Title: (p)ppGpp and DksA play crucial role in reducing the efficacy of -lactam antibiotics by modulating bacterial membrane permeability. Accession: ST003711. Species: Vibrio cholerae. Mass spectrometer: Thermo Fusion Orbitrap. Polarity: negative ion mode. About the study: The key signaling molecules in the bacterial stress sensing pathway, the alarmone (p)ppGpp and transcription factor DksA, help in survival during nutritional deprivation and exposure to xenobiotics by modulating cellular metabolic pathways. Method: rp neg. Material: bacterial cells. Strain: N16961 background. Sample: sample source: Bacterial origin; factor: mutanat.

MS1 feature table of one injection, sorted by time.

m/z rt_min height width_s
181.8389 0.76 6.6e3 23
497.0448 0.79 3.2e4 7
209.0668 0.79 2.0e4 7
493.0022 0.79 1.8e4 11
343.9951 0.79 1.6e4 9
402.9952 0.79 1.4e4 30
451.0174 0.79 1.3e4 7
257.0070 0.79 1.3e4 27
207.0510 0.79 9.5e3 12
694.9633 0.79 6.4e3 9
138.9209 0.79 5.8e3 11
142.9750 0.82 3.3e4 23
465.9738 0.82 3.1e4 9
429.9973 0.82 2.9e4 5
610.9762 0.82 2.8e4 16
304.1153 0.82 2.7e4 9
665.2152 0.82 2.4e4 7
334.1258 0.82 2.1e4 7
588.0756 0.82 2.1e4 9
827.2684 0.82 2.0e4 5
646.9529 0.82 1.8e4 7
576.0757 0.82 1.8e4 9
274.1047 0.82 1.4e4 5
873.2744 0.82 1.1e4 5
199.8735 0.82 1.0e4 9
386.0165 0.82 9.1e3 9
544.0490 0.82 8.6e3 14
620.0906 0.82 7.4e3 7
127.8701 0.85 2.9e4 25
447.0705 0.85 2.2e4 7
590.0797 0.85 1.8e4 9
130.9441 0.85 1.5e4 19
390.0324 0.85 1.4e4 7
199.0013 0.85 1.4e4 12
638.0055 0.85 1.3e4 12
514.9109 0.85 1.3e4 9
604.0704 0.85 1.1e4 12
540.0544 0.85 9.7e3 7
91.0134 0.85 9.0e3 23
279.7673 0.85 8.0e3 14
241.7935 0.85 6.6e3 21
130.8779 0.85 6.5e3 9
648.0341 0.85 5.4e3 14
222.8299 0.88 3.6e4 23
119.0348 0.88 2.8e4 14
203.8444 0.88 2.5e4 23
165.8439 0.88 1.6e4 21
189.8707 0.88 1.4e4 23
182.9001 0.88 1.3e4 19
172.8679 0.88 1.2e4 21
231.8634 0.88 9.6e3 18
126.8899 0.88 5.6e3 9
164.9272 0.91 2.7e4 25
177.8448 0.91 2.5e4 23
283.9028 0.91 2.3e4 23
223.8995 0.91 2.0e4 12
170.8708 0.91 1.9e4 23
179.8419 0.91 1.9e4 25
293.8560 0.91 1.9e4 9
295.8529 0.91 1.9e4 9
168.9489 0.91 1.4e4 25
196.9439 0.91 1.4e4 21
228.8461 0.91 1.3e4 12
177.9129 0.91 1.3e4 18
174.8872 0.91 1.1e4 18
137.8989 0.91 1.1e4 21
182.8967 0.91 9.9e3 21
360.9710 0.91 9.9e3 32
172.8712 0.91 9.7e3 16
126.8809 0.91 9.1e3 12
166.9243 0.91 8.1e3 23
230.8432 0.91 8.0e3 14
148.9496 0.91 7.9e3 18
128.8779 0.91 7.5e3 12
90.9948 0.91 7.3e3 35
202.9777 0.91 5.6e3 9
138.8899 0.91 5.1e3 25
361.8724 0.91 4.9e3 11
73.9704 0.91 4.9e3 21
343.8674 0.91 3.6e3 14
135.9019 0.94 3.4e4 35
227.8945 0.94 3.4e4 27
180.8996 0.94 3.2e4 21
192.9288 0.94 3.1e4 9
217.9919 0.94 2.5e4 11
524.9395 0.94 2.2e4 25
187.8736 0.94 2.1e4 25
136.9097 0.94 1.5e4 25
199.0377 0.94 1.5e4 16
211.8309 0.94 1.4e4 23
124.8944 0.94 1.4e4 21
71.0137 0.94 1.2e4 11
219.8627 0.94 1.1e4 19
159.8600 0.94 9.9e3 21
278.8286 0.94 9.7e3 16
224.9107 0.94 8.0e3 7
222.9103 0.94 8.0e3 9
289.8904 0.94 8.0e3 16
189.8614 0.94 6.6e3 21
181.9472 0.94 5.7e3 66
